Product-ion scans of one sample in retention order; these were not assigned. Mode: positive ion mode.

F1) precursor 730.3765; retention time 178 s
medium, 10–30 %: m/z 127.0727 136.0637 155.0717 157.0863 204.0809 245.1243 288.7079 320.1222 331.1573 439.1697 455.2110 714.3160 727.4253
tall, > 30 %: m/z 244.1200

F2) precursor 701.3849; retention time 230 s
medium, 10–30 %: m/z 120.0631 143.0678 329.1498 473.2664
tall, > 30 %: m/z 215.1296 229.1417 360.1425 384.2221 456.2227 461.2510 490.2608 497.2374 498.2393 701.3822

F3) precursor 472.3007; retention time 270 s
medium, 10–30 %: m/z 86.0768 121.0750 132.0871 159.0996 208.1149 227.1841 261.1505 262.1510 342.2122 417.2417
tall, > 30 %: m/z 120.0664 229.1447 233.1567 455.2950

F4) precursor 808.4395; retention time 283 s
medium, 10–30 %: m/z 86.0767 102.0344 129.0899 185.1506 188.0946 316.1436 342.1768 345.2343 412.1890 494.2759 711.3563 730.8054
tall, > 30 %: m/z 229.1449 230.1490

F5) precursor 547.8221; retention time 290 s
medium, 10–30 %: m/z 120.0622 129.0857 132.0866 143.1027 201.1139 234.1134 241.1850 286.1372 390.1723 468.2377 520.2385
tall, > 30 %: m/z 173.1142 229.1443 230.1437

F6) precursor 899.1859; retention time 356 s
medium, 10–30 %: m/z 86.0766 120.0652 171.1144 201.1139 218.9588 230.1458 256.1879 295.1754 446.3312 508.2652 636.3539 698.4088 785.3902
tall, > 30 %: m/z 229.1460

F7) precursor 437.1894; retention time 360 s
medium, 10–30 %: m/z 117.8776 123.1018 134.9897 140.0559 147.0033 152.9757 209.0394 213.0799 234.8791 298.9235 303.1133 327.9663 376.1179
tall, > 30 %: m/z 437.1895

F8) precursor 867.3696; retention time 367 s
short, ≤ 10 %: m/z 132.0673 231.0827 345.1971 383.1551 404.1762 405.1760 437.1863 438.1906 450.3162 453.2248 794.4105
medium, 10–30 %: m/z 455.1664
tall, > 30 %: m/z 453.1643 454.1646

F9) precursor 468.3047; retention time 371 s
short, ≤ 10 %: m/z 93.0510 98.9702 103.0856 120.9801 164.9170 190.0274 266.9127
medium, 10–30 %: m/z 86.0796 124.9841 138.0071 185.0667 258.1014
tall, > 30 %: m/z 104.0900 184.0626

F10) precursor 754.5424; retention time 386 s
short, ≤ 10 %: m/z 86.0750 129.0882 228.1236 542.3364 608.4195
medium, 10–30 %: m/z 87.0368 147.0973 260.1889 373.2747 383.2671 467.3547 495.3530
tall, > 30 %: m/z 382.2660 754.5392

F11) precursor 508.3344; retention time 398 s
medium, 10–30 %: m/z 86.0740 97.0812 106.0356 109.0790 149.1201 211.9296 231.1014 264.2336 279.1748 337.2713 371.0961 381.2478
tall, > 30 %: m/z 104.0927 184.0620

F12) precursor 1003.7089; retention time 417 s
medium, 10–30 %: m/z 184.0616 480.3385 481.3407 484.3582 485.2602 504.3454 523.3585 545.3411
tall, > 30 %: m/z 104.0898 482.3569 483.3664 522.3533 544.3377 1003.7068

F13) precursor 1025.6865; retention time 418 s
medium, 10–30 %: m/z 104.1116 485.2643 504.3346 505.3784 522.3412 523.3713 545.3383 546.3450 997.2551 1023.6812 1025.6769
tall, > 30 %: m/z 104.0893 502.3253 544.3373

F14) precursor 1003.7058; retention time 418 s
medium, 10–30 %: m/z 104.0903 361.1756 482.3532 485.2595 504.3440 523.3552 529.2271 544.3338 545.3326 1001.6908 1001.8430 1003.7031
tall, > 30 %: m/z 480.3438 522.3544

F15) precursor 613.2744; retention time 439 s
short, ≤ 10 %: m/z 104.0893 128.9830 264.2594 275.9951 303.8971 336.8463 452.0020 502.3977 526.2999
medium, 10–30 %: m/z 301.1351 338.1059 497.2999
tall, > 30 %: m/z 335.1189 337.0998

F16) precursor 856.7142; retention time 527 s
short, ≤ 10 %: m/z 146.9660 184.1081 305.9744
medium, 10–30 %: m/z 83.0653 121.0895 171.1014 185.0643 405.3409 578.5261 666.4711 667.4717 725.5688 777.4429
tall, > 30 %: m/z 184.0618

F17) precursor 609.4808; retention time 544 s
short, ≤ 10 %: m/z 157.0873 197.0745 244.0744 273.1523 308.1502 321.0550 380.1732 423.3755 492.5633
medium, 10–30 %: m/z 262.2448 328.2267 329.2255 377.2370
tall, > 30 %: m/z 327.2203

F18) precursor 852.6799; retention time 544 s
short, ≤ 10 %: m/z 123.0246 125.0040 309.1421 576.8156 578.5084 647.7414 726.5582 782.5562 793.5916 808.0101
medium, 10–30 %: m/z 146.9702 791.5820 852.6780
tall, > 30 %: m/z 184.0618

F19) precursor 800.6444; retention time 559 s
short, ≤ 10 %: m/z 134.9946 142.1106 163.9358 184.1111 470.9755 496.4010 797.6343 798.5480 800.6414
medium, 10–30 %: m/z 185.0672 186.0666 194.9916 614.5342
tall, > 30 %: m/z 184.0620

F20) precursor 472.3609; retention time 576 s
short, ≤ 10 %: m/z 87.9593 98.0434 300.1414
medium, 10–30 %: m/z 142.1032 153.0691 171.0511 172.0934 173.0049 226.2490 255.1830 415.2824 457.3340
tall, > 30 %: m/z 153.0406 154.0465

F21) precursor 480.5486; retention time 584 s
short, ≤ 10 %: m/z 135.0985 178.1074 185.8740 214.1349 241.0311 242.8555 251.0434 253.0539 269.0479 284.1327 303.1458 361.0136 443.3169
tall, > 30 %: m/z 480.5446

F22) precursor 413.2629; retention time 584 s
medium, 10–30 %: m/z 83.0653 90.9602 170.9911 175.0191 184.8753 191.0043 193.0706 214.0038 233.2308 302.1361 411.3330
tall, > 30 %: m/z 189.0045 301.1354 413.2612

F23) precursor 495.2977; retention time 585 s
short, ≤ 10 %: m/z 98.9670 134.9944 149.0133 199.0273 226.9495 242.2639 253.9209 270.2652 298.0307 364.2271 408.4164 493.5521
medium, 10–30 %: m/z 184.8804
tall, > 30 %: m/z 495.2946

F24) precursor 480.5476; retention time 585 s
short, ≤ 10 %: m/z 101.0448 149.0084 227.0154 256.2917 257.2931 290.7552 318.0945 335.2499 340.2772 343.0220
medium, 10–30 %: m/z 185.8768 228.2722 296.1735
tall, > 30 %: m/z 480.5461

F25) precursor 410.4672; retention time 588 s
short, ≤ 10 %: m/z 277.8509
medium, 10–30 %: m/z 107.0431 137.1187 152.0942 170.0601 172.0779 184.8831 189.0096 218.9117 227.1112 285.2628 301.1412 400.3892
tall, > 30 %: m/z 410.4652

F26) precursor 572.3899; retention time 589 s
short, ≤ 10 %: m/z 174.1180 360.2276
medium, 10–30 %: m/z 202.1114 220.1230 248.1191 266.1328 267.1348 288.1108 333.1381 400.2422 460.2636 512.3734 513.3708
tall, > 30 %: m/z 572.3914

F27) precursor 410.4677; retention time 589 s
short, ≤ 10 %: m/z 82.9239 92.0429 184.8779 185.0559 188.9982 210.1444 222.2271 241.2744 265.1615 271.1023 324.0357
medium, 10–30 %: m/z 81.0515 182.8799
tall, > 30 %: m/z 410.4685

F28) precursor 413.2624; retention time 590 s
medium, 10–30 %: m/z 109.0877 110.0862 182.8880 184.8739 214.2422 220.0347 273.1126 292.8266 320.3036 348.2626 409.7954 413.2637
tall, > 30 %: m/z 410.4669 411.4726

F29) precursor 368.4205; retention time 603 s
short, ≤ 10 %: m/z 323.1708 325.3258
medium, 10–30 %: m/z 124.0788 132.9693 160.0817 162.9722 184.9724 187.0439 199.0555 213.0975 305.2745 324.3215 349.2764
tall, > 30 %: m/z 368.4196

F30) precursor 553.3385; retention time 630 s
medium, 10–30 %: m/z 131.9854 132.9739 171.1040 259.9424 270.3046 309.1107 355.6922 441.2162 499.2760 534.5639
tall, > 30 %: m/z 497.2763 498.2777 550.6240 551.6304

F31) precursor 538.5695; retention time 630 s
medium, 10–30 %: m/z 85.0267 162.0396 172.9946 179.1702 184.8805 223.9437 254.2347 283.2777 284.2875 299.2977 310.2990 520.5762
tall, > 30 %: m/z 282.2720 536.6016

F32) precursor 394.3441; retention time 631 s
short, ≤ 10 %: m/z 134.0052 148.0174 255.1215 268.0929 331.1421 349.6626
medium, 10–30 %: m/z 149.0132 202.9986 203.0978 271.1352 322.2458 324.2578
tall, > 30 %: m/z 134.0809 394.3414

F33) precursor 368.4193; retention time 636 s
medium, 10–30 %: m/z 86.0510 134.9876 161.0088 162.9875 168.0286 233.0245 235.1720 253.1044 256.1211 268.2885 311.2325 324.3083 325.3151
tall, > 30 %: m/z 368.4209

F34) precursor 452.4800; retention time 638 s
medium, 10–30 %: m/z 87.9574 113.0536 137.1209 176.0172 225.0873 281.8414 283.3118 292.0616 371.1493 414.2610 429.8255 450.1776 450.7429
tall, > 30 %: m/z 452.4785

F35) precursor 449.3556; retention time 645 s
medium, 10–30 %: m/z 72.8868 107.9481 221.0819 270.2652 447.2932
tall, > 30 %: m/z 134.9898 149.0229 162.0395 176.0506 188.0103 200.1881 228.2280 256.2576 447.1335

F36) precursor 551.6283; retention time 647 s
tall, > 30 %: m/z 83.0633 97.0810 132.9759 134.0119 150.9926 184.8746 184.9855 270.3105 287.9649 298.1365 298.3396 357.1363 389.9637 551.6263

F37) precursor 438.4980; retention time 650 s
medium, 10–30 %: m/z 103.9877 184.1914 190.0161 195.9594 202.8454 230.1318 231.0616 233.0239 242.2665 246.7678 261.2394 267.1559 299.1638
tall, > 30 %: m/z 438.5005

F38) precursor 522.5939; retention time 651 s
short, ≤ 10 %: m/z 81.0569 158.9474 175.0226 176.0541 176.0752 216.9158 226.9494 227.1919 254.2782 270.3021 282.3029 377.1901 480.5117
tall, > 30 %: m/z 522.5923

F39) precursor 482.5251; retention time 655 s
medium, 10–30 %: m/z 89.0404 120.9253 147.0046 152.0940 162.0368 177.0976 208.8765 213.2336 270.2715 297.1387 337.1013 446.2843 482.5198
tall, > 30 %: m/z 480.5179

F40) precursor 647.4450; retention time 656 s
medium, 10–30 %: m/z 108.0927 137.0464 157.8831 216.9075 226.9426 231.0558 250.9958 267.0035 283.9581 342.0468 349.1164 441.8567 535.3319
tall, > 30 %: m/z 647.4510

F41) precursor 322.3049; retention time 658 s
short, ≤ 10 %: m/z 95.0410 97.0331
medium, 10–30 %: m/z 110.0458 144.1394 146.0166 152.0944 173.0575 176.1072 193.0763 238.0987 240.1461 266.1114 320.1681
tall, > 30 %: m/z 322.3055

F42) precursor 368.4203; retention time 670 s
medium, 10–30 %: m/z 106.0479 129.0576 143.0602 146.0841 162.9859 174.0501 184.8806 186.8809 200.0947 213.1034 285.1524 308.2622 324.3301
tall, > 30 %: m/z 368.4214

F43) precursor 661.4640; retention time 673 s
short, ≤ 10 %: m/z 46.9587 135.0107 189.1188
medium, 10–30 %: m/z 206.8831 225.0665 226.0734 226.9397 235.0317 437.4429 549.3427 550.3441 601.4578 658.4951
tall, > 30 %: m/z 661.4650

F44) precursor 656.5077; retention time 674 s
medium, 10–30 %: m/z 176.0494 176.1444 179.0579 189.0398 197.0699 207.0580 226.0705 233.0128 243.0792 264.1091 270.9657 282.1267 355.2059
tall, > 30 %: m/z 225.0670

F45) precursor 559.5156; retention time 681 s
medium, 10–30 %: m/z 127.9533 134.9946 158.9501 162.0353 162.9892 176.0571 212.9989 216.9146 226.9408 244.8361 357.1343 416.9865 513.1758
tall, > 30 %: m/z 559.5158

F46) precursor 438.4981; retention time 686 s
short, ≤ 10 %: m/z 100.0916 103.9939 146.9960 161.0211 175.1005 176.0541 214.2464 233.0258 290.9449 338.2191 408.6893 436.1917
medium, 10–30 %: m/z 186.2180
tall, > 30 %: m/z 438.4980

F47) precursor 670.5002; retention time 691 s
medium, 10–30 %: m/z 175.9725 216.9131 232.8744 233.0122 277.1225 282.2784 311.0569 334.8787 364.9293 409.9646 447.9578 502.9635
tall, > 30 %: m/z 558.3802 670.4966

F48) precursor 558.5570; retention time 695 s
medium, 10–30 %: m/z 49.0139 82.9221 110.0882 190.0115 216.9152 223.1202 226.9731 284.8060 287.9954 411.4506 553.9288
tall, > 30 %: m/z 158.9532 226.9409 558.5544

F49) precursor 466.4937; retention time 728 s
medium, 10–30 %: m/z 96.9047 134.9857 139.8181 162.8830 162.9820 175.0266 184.8785 228.2345 242.2384 256.2636 270.2676 298.9987 464.5073
tall, > 30 %: m/z 466.4953

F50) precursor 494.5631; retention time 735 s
short, ≤ 10 %: m/z 85.0824 99.0974 132.9737 184.8774 242.2759 270.3079 282.2719 355.1743 408.9382 427.1627 460.0840 478.5237 484.5348
tall, > 30 %: m/z 494.5638

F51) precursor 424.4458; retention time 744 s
medium, 10–30 %: m/z 88.0544 90.9758 100.0577 162.9871 180.9786 200.1898 218.9055 228.9752 233.0149 253.9236 256.2565 311.0950
tall, > 30 %: m/z 228.2233 424.4472

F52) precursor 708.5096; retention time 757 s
medium, 10–30 %: m/z 134.9874 135.0105 200.9508 216.9097 217.9743 226.9415 552.3288 664.4523 705.5138
tall, > 30 %: m/z 495.2633 551.3233 607.3865 608.3931 663.4492

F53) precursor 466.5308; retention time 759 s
short, ≤ 10 %: m/z 85.0816 90.9578 134.9886 161.1171 198.0860 211.7847 242.2757 243.2724 252.2604 256.0668 257.9950 343.1655 355.3471
tall, > 30 %: m/z 466.5306

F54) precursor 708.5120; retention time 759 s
medium, 10–30 %: m/z 158.9543 439.1934 439.2175 553.3338 609.4047 665.4514
tall, > 30 %: m/z 495.2648 496.2629 551.3287 552.3347 607.3903 608.3974 663.4542 664.4540

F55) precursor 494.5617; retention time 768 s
short, ≤ 10 %: m/z 176.0528 185.8870 190.0107 242.2735 243.2422 243.2794 245.8412 257.2555 270.2700 270.3081 271.3048 372.1491 408.4880
tall, > 30 %: m/z 494.5619

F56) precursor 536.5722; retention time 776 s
medium, 10–30 %: m/z 89.0440 128.9374 180.1634 193.0892 254.2753 282.2715 282.3070 299.3004 300.3004 352.3804 513.9167 533.3582
tall, > 30 %: m/z 216.9109 536.5694

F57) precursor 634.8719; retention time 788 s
medium, 10–30 %: m/z 68.9174 90.9567 134.9875 158.9535 173.0809 216.9162 230.9684 264.8456 293.0106 298.9665 371.1458 371.1765 570.1983
tall, > 30 %: m/z 226.9436

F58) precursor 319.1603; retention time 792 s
short, ≤ 10 %: m/z 107.0419 212.0960 239.1000 249.1096 250.8982 254.1299 263.1075 267.1205 280.1353
medium, 10–30 %: m/z 236.0967 237.1048 238.1057
tall, > 30 %: m/z 213.1047 319.1607

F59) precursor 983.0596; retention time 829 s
short, ≤ 10 %: m/z 176.0566 635.7198 700.6681 798.6972 922.1387 935.5747
medium, 10–30 %: m/z 80.9137 204.0762 580.8367 663.9135 744.0469 787.7252 923.0101
tall, > 30 %: m/z 922.0176

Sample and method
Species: Homo sapiens
Instrument: maXis
Material: sputum
Method: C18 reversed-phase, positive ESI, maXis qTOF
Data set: Cross Sectional CF Sputum Samples
